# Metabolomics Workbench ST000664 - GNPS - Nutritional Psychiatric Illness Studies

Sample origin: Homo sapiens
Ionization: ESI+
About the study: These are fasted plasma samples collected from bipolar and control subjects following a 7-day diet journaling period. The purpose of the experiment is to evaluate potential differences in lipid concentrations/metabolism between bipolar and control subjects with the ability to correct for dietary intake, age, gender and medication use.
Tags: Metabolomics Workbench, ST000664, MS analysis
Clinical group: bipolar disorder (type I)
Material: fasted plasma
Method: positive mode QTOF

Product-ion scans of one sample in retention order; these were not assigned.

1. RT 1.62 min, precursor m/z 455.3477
peak_list = [(455.3482, 999), (420.3238, 19), (335.2087, 25), (335.0472, 17), (314.2972, 16), (314.2769, 410), (261.1045, 15), (232.9897, 56), (195.0359, 13), (86.1177, 13), (59.0633, 268), (57.0727, 17)]

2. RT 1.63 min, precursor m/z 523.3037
peak_list = [(505.3439, 39), (185.0761, 273), (184.0734, 999), (124.9990, 58)]

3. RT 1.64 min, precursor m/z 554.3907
peak_list = [(554.3920, 100), (496.3383, 999), (478.3289, 93), (184.0735, 183), (104.1075, 43)]

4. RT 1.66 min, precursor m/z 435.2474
peak_list = [(435.2490, 999), (375.2114, 34), (375.1871, 143), (374.9888, 18), (314.9875, 128), (195.0526, 10), (195.0290, 10)]

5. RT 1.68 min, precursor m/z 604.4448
peak_list = [(587.4122, 273), (546.3555, 999), (544.3355, 52), (528.3425, 34), (305.2470, 96), (261.2208, 44), (184.0731, 107), (133.0860, 31)]

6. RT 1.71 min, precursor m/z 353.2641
peak_list = [(311.1879, 136), (293.1792, 999), (293.0055, 105), (232.9836, 147), (148.8893, 46), (146.8733, 38)]

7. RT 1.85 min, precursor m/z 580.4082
peak_list = [(580.4061, 118), (522.3547, 999), (504.3429, 77), (184.0737, 130), (104.1079, 35)]

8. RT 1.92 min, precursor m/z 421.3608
peak_list = [(421.3632, 710), (404.3473, 57), (386.3366, 154), (380.2215, 142), (368.3228, 65), (338.2135, 52), (320.1992, 999), (319.1935, 285), (314.0058, 47), (303.2163, 127), (294.2895, 80), (281.1573, 253), (257.0177, 52), (59.0629, 328)]

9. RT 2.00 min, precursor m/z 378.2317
peak_list = [(378.2309, 72), (337.2008, 106), (320.2124, 47), (320.1860, 67), (319.1953, 999), (279.0923, 229), (257.9702, 56), (256.9571, 60)]

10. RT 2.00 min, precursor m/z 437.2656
peak_list = [(437.2692, 166), (378.2332, 140), (377.2402, 145), (377.1477, 54), (337.2056, 109), (319.1935, 999), (317.0165, 30), (256.9636, 123), (256.9495, 38), (59.0625, 135)]

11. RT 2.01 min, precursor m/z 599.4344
peak_list = [(599.4327, 761), (512.3696, 31), (337.2073, 101), (319.1949, 999), (59.0636, 33)]

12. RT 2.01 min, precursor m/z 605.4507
peak_list = [(411.0460, 281), (325.2117, 999), (217.0188, 307), (59.0672, 32)]

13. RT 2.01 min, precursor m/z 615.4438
peak_list = [(598.4877, 39), (598.4525, 184), (555.3087, 37), (416.2560, 999), (415.2510, 759), (372.2274, 37), (371.2333, 35), (221.1404, 46), (178.1163, 54), (177.1118, 162), (134.0896, 68), (133.0853, 318), (90.0656, 35), (89.0610, 152)]

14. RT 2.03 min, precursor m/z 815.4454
peak_list = [(797.0417, 59), (783.9733, 68), (755.3556, 38), (755.3237, 58), (694.2166, 37), (621.0344, 61), (603.0195, 69), (535.3551, 81), (535.3322, 40), (535.2055, 999), (534.3442, 117), (532.3471, 72), (532.3201, 38), (513.2379, 79)]

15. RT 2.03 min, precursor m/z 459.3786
peak_list = [(459.3819, 999), (401.1823, 72), (316.1933, 85), (297.2401, 103), (195.0331, 225), (166.0983, 31), (59.0637, 740)]

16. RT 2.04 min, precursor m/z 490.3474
peak_list = [(490.3519, 999), (455.3324, 99), (429.2508, 77), (370.2240, 134), (327.2898, 50), (313.2661, 172), (195.0341, 52), (100.1092, 9), (88.0809, 17), (59.0690, 53), (59.0620, 192)]

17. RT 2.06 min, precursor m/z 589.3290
peak_list = [(589.3273, 999), (572.3874, 12), (545.1565, 23), (529.1943, 23), (485.2074, 22), (395.0758, 118), (219.0550, 11), (217.0137, 7), (201.0480, 72), (59.0621, 121)]

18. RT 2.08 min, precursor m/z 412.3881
peak_list = [(412.3902, 999), (395.2421, 49), (352.0676, 39), (352.0409, 154), (311.0159, 41), (293.0033, 352), (292.0216, 50), (232.9809, 368), (218.1465, 43), (218.0217, 423), (217.0172, 525), (148.8893, 58), (100.1123, 306), (59.0628, 603)]

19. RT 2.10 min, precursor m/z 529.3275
peak_list = [(529.3274, 999), (512.4103, 104), (512.1875, 143), (499.7841, 67), (492.3347, 58), (335.2231, 217), (335.1188, 126), (330.2113, 169), (329.2228, 80), (329.2110, 187), (328.2022, 172), (195.0430, 62), (133.0879, 97), (104.1056, 77)]

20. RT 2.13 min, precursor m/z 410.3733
peak_list = [(410.3752, 999), (393.3238, 53), (393.2307, 167), (392.3272, 24), (375.2642, 42), (369.2185, 54), (352.3229, 51), (279.1623, 48), (261.1448, 39), (167.0333, 59), (149.0235, 496), (115.0751, 31), (71.0875, 28), (59.0628, 503)]

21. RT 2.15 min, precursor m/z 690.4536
peak_list = [(690.4622, 999), (655.4308, 155), (655.4105, 83), (637.4086, 102), (630.3289, 107), (630.2953, 164), (617.3795, 65), (617.3545, 129), (599.3569, 259), (561.3059, 206), (543.2961, 289), (496.3402, 78), (395.2472, 81), (259.1704, 795)]

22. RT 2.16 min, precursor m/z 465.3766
peak_list = [(465.3735, 848), (448.3933, 278), (448.1378, 370), (447.3837, 277), (447.3109, 647), (430.3369, 272), (421.0437, 359), (391.2830, 173), (369.2082, 336), (342.0343, 162), (311.3189, 231), (311.2945, 347), (293.3058, 999), (283.1751, 514)]

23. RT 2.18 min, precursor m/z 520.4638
peak_list = [(518.6680, 75), (503.3362, 62), (503.2502, 999), (502.3333, 268), (447.1934, 619), (421.3652, 79), (369.1868, 74), (313.1154, 368), (283.1035, 62), (227.0483, 116), (184.0724, 681), (175.0139, 105), (104.1093, 191), (100.1118, 556)]

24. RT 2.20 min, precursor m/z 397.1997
peak_list = [(397.2008, 999), (380.3395, 181), (380.2148, 82), (277.0409, 54), (277.0240, 133), (263.1277, 117), (256.9615, 61), (199.1129, 54), (197.1270, 95), (150.0263, 145), (149.0231, 137), (135.0843, 88), (133.0638, 59), (119.0859, 809)]

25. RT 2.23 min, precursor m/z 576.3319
peak_list = [(576.3292, 999), (531.2713, 591), (411.1815, 58), (397.1999, 90), (307.1208, 25), (263.1267, 108), (133.0643, 65), (119.0856, 261)]

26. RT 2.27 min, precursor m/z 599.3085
peak_list = [(599.3120, 999), (582.2634, 185), (582.2311, 105), (539.3732, 63), (539.2427, 330), (539.1812, 85), (539.0963, 91), (531.2705, 522), (405.2118, 102), (405.1913, 54), (217.0205, 90), (195.0412, 79), (119.0879, 168), (69.0473, 81)]

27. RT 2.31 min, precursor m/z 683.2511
peak_list = [(683.2493, 739), (623.3384, 33), (445.0238, 150), (427.0109, 999), (324.9059, 122), (232.9829, 57)]

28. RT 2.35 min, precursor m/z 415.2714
peak_list = [(415.2770, 82), (355.2155, 226), (313.2037, 184), (296.1990, 39), (295.1936, 999)]

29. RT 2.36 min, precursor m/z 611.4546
peak_list = [(594.4844, 42), (576.4707, 66), (558.4732, 46), (551.4340, 791), (551.1432, 52), (524.3943, 55), (524.3666, 61), (491.2263, 132), (490.2253, 68), (489.2243, 42), (355.2218, 92), (354.2489, 60), (313.2027, 260), (295.1958, 999)]

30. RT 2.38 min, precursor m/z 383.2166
peak_list = [(327.1329, 146), (323.1798, 62), (301.2153, 480), (211.0533, 187), (195.0497, 64), (195.0386, 113), (163.1113, 59), (159.0238, 58), (147.1176, 174), (147.0836, 123), (135.0244, 103), (119.0851, 999), (83.0517, 207), (57.0743, 103)]

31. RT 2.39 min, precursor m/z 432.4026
peak_list = [(432.4083, 999), (415.2836, 79), (415.2436, 388), (415.2108, 773), (397.2123, 58), (238.0877, 269), (237.0839, 227), (195.0336, 226), (177.1315, 77), (135.0769, 200), (119.0878, 426), (116.9642, 94), (100.1137, 570), (83.0857, 62)]

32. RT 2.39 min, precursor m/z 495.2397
peak_list = [(495.2342, 360), (433.0270, 83), (377.1938, 155), (374.9844, 116), (301.2122, 150), (301.1975, 46), (301.0787, 69), (300.1036, 46), (245.2191, 83), (238.9986, 999), (217.0183, 496), (195.0306, 74), (184.0712, 54), (116.9700, 43)]

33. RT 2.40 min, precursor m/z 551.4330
peak_list = [(534.2912, 999), (491.2137, 152), (357.2964, 168), (310.1357, 103), (295.1924, 208), (280.1295, 75), (238.1657, 116), (237.1642, 164), (185.0763, 59), (184.0728, 232), (135.0785, 62), (133.0677, 67), (120.0878, 114), (119.0855, 363)]

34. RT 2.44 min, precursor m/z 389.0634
peak_list = [(389.0663, 67), (371.0542, 201), (195.0362, 999), (134.9792, 46), (116.9681, 304)]

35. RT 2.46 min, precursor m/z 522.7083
peak_list = [(504.3585, 104), (504.3370, 140), (504.3168, 115), (487.3780, 70), (227.1773, 59), (222.7942, 47), (184.0962, 89), (184.0756, 999), (125.0000, 136), (104.1076, 183), (86.0984, 44)]

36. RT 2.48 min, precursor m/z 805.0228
peak_list = [(805.0273, 999), (787.4246, 7), (745.3879, 6), (701.4658, 8), (562.3062, 25), (546.3835, 7), (546.3618, 16), (543.8251, 7), (543.3438, 83), (524.3784, 16), (513.7971, 7), (506.3629, 38), (506.3339, 8), (104.1088, 44)]

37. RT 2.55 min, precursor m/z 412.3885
peak_list = [(412.3900, 274), (395.2558, 43), (376.3230, 189), (352.0543, 71), (327.2268, 49), (311.2576, 67), (293.0050, 56), (232.9872, 50), (232.0322, 33), (218.0212, 935), (217.0172, 999), (150.0262, 56), (100.1118, 56), (59.0619, 139)]

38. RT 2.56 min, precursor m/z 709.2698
peak_list = [(709.2654, 737), (651.4240, 31), (589.4872, 39), (515.2422, 45), (445.0187, 132), (427.0116, 999), (342.9265, 31), (324.9095, 141), (232.9807, 33)]

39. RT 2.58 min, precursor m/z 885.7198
peak_list = [(885.7203, 158), (825.5032, 35), (603.4621, 999), (339.2180, 67), (321.2109, 443)]

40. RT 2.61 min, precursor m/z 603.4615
peak_list = [(603.4689, 652), (543.2475, 34), (339.2203, 126), (321.2084, 999)]

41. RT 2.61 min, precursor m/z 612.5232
peak_list = [(595.4919, 616), (577.4800, 999), (559.4760, 538), (552.1906, 85), (435.3463, 197), (421.3574, 46), (405.3808, 104), (391.3590, 139), (315.2521, 111), (297.2388, 126), (279.2343, 412), (195.1418, 51), (185.1113, 54), (181.1169, 44)]

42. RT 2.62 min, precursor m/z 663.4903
peak_list = [(661.2210, 33), (646.4038, 33), (646.3770, 44), (631.4406, 43), (625.4629, 118), (607.3968, 32), (603.4698, 891), (495.2628, 138), (381.2407, 210), (380.2531, 88), (339.2179, 216), (321.2418, 53), (321.2110, 999), (195.0355, 54)]

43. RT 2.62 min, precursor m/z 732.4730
peak_list = [(673.4407, 232), (673.4044, 629), (659.2899, 131), (613.3661, 63), (549.4136, 999), (489.3616, 302), (489.3525, 310), (450.0169, 216), (402.2020, 102), (72.9713, 65)]

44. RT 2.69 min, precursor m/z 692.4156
peak_list = [(692.4178, 508), (675.3868, 999), (563.2572, 130), (545.2840, 35), (545.2475, 73), (119.0851, 117)]

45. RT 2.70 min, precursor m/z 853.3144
peak_list = [(853.3135, 999), (659.2847, 641), (217.0176, 291)]

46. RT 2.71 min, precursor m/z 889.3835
peak_list = [(889.3840, 237), (695.3555, 306), (253.0896, 999), (195.0358, 297), (59.0624, 62)]

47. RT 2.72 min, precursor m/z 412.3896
peak_list = [(412.3855, 999), (377.3508, 50), (353.2831, 134), (353.2726, 406), (353.2516, 191), (352.0359, 170), (293.0060, 299), (232.9851, 289), (218.0229, 672), (217.0186, 375), (148.8855, 32), (134.0735, 90), (100.1144, 151), (59.0635, 789)]

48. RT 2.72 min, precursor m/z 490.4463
peak_list = [(490.4501, 462), (448.2759, 32), (431.2486, 62), (430.2546, 999), (429.2569, 176), (370.2366, 94), (339.2361, 33), (314.2014, 89), (313.1968, 64), (309.2078, 32), (296.1968, 590), (295.1951, 354), (100.1130, 113)]

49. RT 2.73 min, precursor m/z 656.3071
peak_list = [(639.3107, 999), (638.3061, 49), (583.2487, 360), (582.2460, 110), (527.1858, 77), (526.1844, 45)]

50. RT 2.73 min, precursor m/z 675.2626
peak_list = [(675.2615, 999), (658.4402, 54), (602.3749, 92), (546.3121, 185), (545.3087, 61), (528.3015, 107), (490.2519, 83), (489.2478, 38), (472.2405, 36), (434.1898, 31), (433.1875, 33), (324.1889, 48), (323.1847, 67), (267.1206, 55)]

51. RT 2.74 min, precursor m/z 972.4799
peak_list = [(972.4814, 145), (654.3315, 228), (638.3118, 33), (637.3047, 999), (581.2411, 175)]

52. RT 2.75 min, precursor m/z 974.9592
peak_list = [(974.9584, 459), (660.2944, 42), (659.2869, 807), (654.3534, 35), (654.3286, 95), (639.3081, 60), (638.3081, 92), (637.3028, 999), (581.2411, 178), (525.1851, 33)]

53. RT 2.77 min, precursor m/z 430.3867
peak_list = [(430.3884, 999), (370.2366, 48), (314.2094, 50), (311.2953, 694), (296.1977, 288), (295.1956, 98), (100.1124, 34)]

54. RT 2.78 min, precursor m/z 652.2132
peak_list = [(635.2896, 999), (184.0719, 241)]

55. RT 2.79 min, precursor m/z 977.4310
peak_list = [(977.4178, 180), (917.6230, 41), (915.5870, 55), (855.4402, 69), (795.4131, 89), (750.5043, 37), (749.9611, 62), (719.4827, 73), (718.9756, 170), (718.4816, 167), (659.2886, 999), (609.1360, 45), (584.8316, 57), (341.3463, 50)]

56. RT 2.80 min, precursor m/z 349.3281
peak_list = [(332.2885, 517), (314.2779, 999), (313.2732, 44), (258.2512, 51), (240.2408, 253), (239.2377, 61), (95.0858, 36), (71.0876, 39), (57.0729, 44)]

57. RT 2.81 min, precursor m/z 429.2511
peak_list = [(429.2521, 775), (369.2326, 117), (313.2078, 157), (295.1942, 999)]

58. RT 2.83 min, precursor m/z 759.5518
peak_list = [(699.5078, 357), (625.4718, 107), (607.4605, 86), (429.2543, 999), (387.2438, 69), (369.2309, 123), (313.2050, 51), (295.1945, 257)]

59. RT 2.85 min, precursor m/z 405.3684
peak_list = [(405.3643, 999), (319.2892, 451), (295.2047, 356), (295.1891, 434), (241.0123, 196), (211.0269, 183), (208.0391, 121), (195.0378, 412), (116.9662, 683), (95.0885, 41), (89.0596, 159), (59.0625, 973)]

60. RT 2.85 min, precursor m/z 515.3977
peak_list = [(515.3917, 999), (455.2372, 343), (455.2109, 449), (453.2421, 147), (409.2262, 495), (387.2491, 218), (361.2087, 211), (361.1919, 116), (354.2674, 151), (353.2681, 536), (350.2548, 802), (295.1916, 510), (223.0468, 189), (217.0130, 203)]

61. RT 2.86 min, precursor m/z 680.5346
peak_list = [(663.4546, 999), (607.3837, 295), (551.3209, 192), (515.3934, 241), (495.2673, 157), (350.2565, 290), (349.3098, 148), (333.2890, 178), (332.2862, 258), (331.2890, 194), (315.2852, 104), (314.2802, 142), (313.2748, 168), (184.0735, 86)]

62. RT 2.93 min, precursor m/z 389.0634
peak_list = [(389.0662, 79), (371.0567, 206), (195.0366, 999), (134.9780, 50), (116.9681, 312)]

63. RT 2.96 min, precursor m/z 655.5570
peak_list = [(655.5526, 89), (638.3073, 999), (582.2486, 361), (581.2385, 36), (526.1829, 99)]

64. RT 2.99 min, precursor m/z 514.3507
peak_list = [(514.3515, 999), (456.2714, 41), (455.2868, 47), (455.2641, 133), (454.1996, 48), (441.2656, 84), (329.1347, 61), (321.2143, 220), (297.1108, 44), (219.1740, 127), (205.1239, 295), (163.1103, 48), (149.0603, 167), (107.0497, 48)]

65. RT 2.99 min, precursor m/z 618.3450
peak_list = [(618.3442, 999), (556.2275, 19), (556.2053, 23), (531.2758, 540), (411.2054, 19), (411.1645, 31), (397.1981, 48), (263.1281, 25), (184.0784, 17), (133.0641, 27), (119.0874, 90), (88.0769, 125), (59.0613, 17)]

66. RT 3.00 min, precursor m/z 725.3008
peak_list = [(665.2529, 42), (663.2001, 32), (621.0441, 288), (603.0333, 61), (427.0063, 155), (195.0354, 999), (116.9696, 58)]

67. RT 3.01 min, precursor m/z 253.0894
peak_list = [(253.0903, 136), (195.0362, 999), (134.9782, 60), (116.9682, 728), (88.9368, 36), (59.0628, 373)]

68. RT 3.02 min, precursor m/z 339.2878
peak_list = [(339.2873, 999), (321.2269, 50), (278.9346, 139), (265.2413, 91), (256.9746, 56), (256.9631, 275), (219.0546, 62), (219.0148, 388), (218.9324, 82), (195.0394, 136), (158.9950, 626), (123.1182, 62), (98.9759, 211), (83.0841, 51)]

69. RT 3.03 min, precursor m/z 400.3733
peak_list = [(383.3108, 70), (383.3011, 117), (382.3098, 47), (365.3409, 91), (342.1051, 44), (311.3157, 63), (311.2956, 999), (199.0742, 50), (88.0772, 112), (69.0698, 49), (60.0619, 37), (59.0626, 89)]

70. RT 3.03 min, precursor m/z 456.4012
peak_list = [(439.2003, 514), (439.1820, 318), (403.3204, 55), (396.2508, 657), (396.2325, 82), (383.1588, 81), (383.1402, 449), (340.2401, 153), (336.2414, 195), (330.9507, 75), (327.0763, 337), (322.2143, 999), (321.2102, 440), (100.1153, 288)]

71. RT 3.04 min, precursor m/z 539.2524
peak_list = [(539.2553, 999), (522.4167, 98), (477.2480, 330), (418.2513, 35), (403.2198, 52), (374.9992, 67), (371.0557, 100), (253.1159, 55), (221.0927, 26), (213.0048, 25), (195.0356, 84), (175.0264, 34), (159.0803, 246), (131.0492, 30)]

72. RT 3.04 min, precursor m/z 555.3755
peak_list = [(555.3683, 187), (538.1481, 95), (372.1008, 999), (371.1020, 539), (356.0680, 803), (355.0757, 334), (297.0863, 76), (282.0523, 257), (281.0499, 142), (267.9982, 150), (224.0594, 118), (223.0632, 269), (207.0293, 101), (73.0481, 69)]

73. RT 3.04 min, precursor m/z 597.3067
peak_list = [(597.3098, 999), (562.4820, 90), (537.3301, 6), (537.2574, 9), (535.1779, 23), (478.1503, 17), (281.2444, 17), (59.0630, 158)]

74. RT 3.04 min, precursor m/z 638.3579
peak_list = [(638.3627, 999), (582.2752, 33), (582.2443, 283), (539.2505, 63), (526.1787, 186), (525.1998, 47), (408.3300, 68), (393.0763, 40), (253.0883, 463), (195.0441, 124), (195.0334, 94), (100.1159, 26), (100.1111, 41), (59.0614, 64)]

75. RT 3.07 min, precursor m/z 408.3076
peak_list = [(408.3065, 672), (406.2912, 213), (362.3030, 224), (266.1720, 322), (250.1770, 999), (248.1600, 53), (221.1742, 618), (220.1681, 63), (206.1521, 92), (192.1339, 61), (178.1200, 80), (164.1035, 65), (94.0268, 58), (81.0193, 120)]

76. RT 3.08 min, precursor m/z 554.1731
peak_list = [(554.1742, 169), (537.4347, 67), (537.1506, 77), (445.1151, 44), (420.1932, 36), (371.1016, 999), (355.0692, 724), (297.0850, 53), (281.0514, 248), (267.0000, 222), (225.0391, 30), (223.0627, 283), (207.0320, 115)]

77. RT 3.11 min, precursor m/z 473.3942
peak_list = [(473.3959, 999), (279.0931, 128), (244.1947, 63), (237.0842, 46), (211.1671, 26), (195.0353, 256), (116.9674, 45), (88.0766, 781), (59.0624, 36)]

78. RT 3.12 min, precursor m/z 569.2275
peak_list = [(569.2310, 999), (552.4751, 67), (551.4697, 22), (534.4500, 56), (516.4263, 79), (516.2885, 21), (511.3011, 21), (509.0267, 59), (509.0027, 24), (479.1986, 28), (448.9992, 118), (411.0151, 26), (327.2370, 23), (321.2067, 23)]

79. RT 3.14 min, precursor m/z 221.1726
peak_list = [(161.1012, 448), (161.0296, 896), (146.0734, 213), (143.0530, 211), (118.9879, 385), (101.0115, 799), (100.9734, 532), (98.9783, 790), (88.9376, 999), (82.9989, 483), (59.0621, 950)]

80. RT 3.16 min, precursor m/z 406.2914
peak_list = [(389.3121, 277), (389.2787, 277), (389.1116, 347), (371.3130, 779), (364.1993, 201), (346.0182, 999), (297.2770, 242), (297.0790, 242), (283.2720, 465), (283.2589, 642), (281.0475, 707), (266.1737, 545), (223.0627, 630), (207.0259, 329)]

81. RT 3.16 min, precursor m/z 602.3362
peak_list = [(540.1882, 47), (408.3140, 999), (408.2882, 60), (406.3090, 62), (406.2946, 62), (362.3087, 349), (266.1710, 230), (250.1785, 396), (221.1800, 103), (221.1723, 192), (217.0154, 353), (206.1563, 59), (195.0326, 43), (178.1217, 68)]

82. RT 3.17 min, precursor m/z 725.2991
peak_list = [(725.3096, 143), (621.0520, 169), (621.0274, 361), (620.9879, 72), (427.0219, 150), (427.0099, 210), (367.9960, 56), (195.0353, 999), (146.8771, 47), (116.9659, 42)]

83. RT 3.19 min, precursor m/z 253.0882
peak_list = [(253.0892, 123), (195.0365, 999), (134.9782, 61), (116.9684, 681), (59.0629, 392)]

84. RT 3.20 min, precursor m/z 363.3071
peak_list = [(363.3085, 718), (346.3020, 579), (346.0086, 54), (328.2910, 999), (302.0193, 56), (284.2612, 41), (272.2682, 57), (254.2554, 238), (253.2545, 46), (149.0207, 47), (95.0858, 33)]

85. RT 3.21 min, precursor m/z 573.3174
peak_list = [(573.3181, 986), (513.2932, 61), (511.2041, 72), (439.2292, 48), (411.0623, 114), (379.2889, 65), (379.2753, 82), (379.2567, 62), (217.0175, 999), (195.0354, 680), (161.1301, 347), (133.1005, 89), (119.0868, 61), (116.9667, 66)]

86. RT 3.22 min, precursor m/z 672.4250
peak_list = [(672.4211, 999), (655.5298, 22), (573.3254, 135), (573.3062, 90), (548.1756, 20), (547.0453, 60), (518.9908, 19), (459.2620, 41), (307.1192, 31), (294.1311, 25), (195.0334, 94), (161.1318, 102), (133.1038, 22), (100.1121, 40)]

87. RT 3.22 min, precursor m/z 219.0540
peak_list = [(203.1419, 109), (159.0342, 180), (159.0179, 34), (158.9951, 196), (158.0190, 48), (116.9953, 43), (98.9758, 999), (71.9533, 49), (54.9887, 95)]

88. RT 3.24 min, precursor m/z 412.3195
peak_list = [(352.3107, 222), (330.2407, 50), (292.9989, 60), (275.2607, 110), (232.9836, 116), (218.0222, 999), (217.0171, 850), (149.0219, 36), (100.1122, 72)]

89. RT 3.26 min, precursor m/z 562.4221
peak_list = [(562.4228, 850), (545.3032, 35), (545.2803, 50), (444.2760, 33), (368.2870, 65), (367.2586, 33), (309.2180, 42), (218.0213, 244), (217.0185, 999), (104.1074, 39)]

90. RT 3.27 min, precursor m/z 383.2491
peak_list = [(383.2513, 256), (341.2358, 178), (324.3296, 35), (324.2323, 40), (323.2249, 999)]

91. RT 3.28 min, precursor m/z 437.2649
peak_list = [(437.2646, 999), (368.2841, 67), (341.2439, 162), (256.9781, 127), (256.9630, 56), (59.0628, 619)]
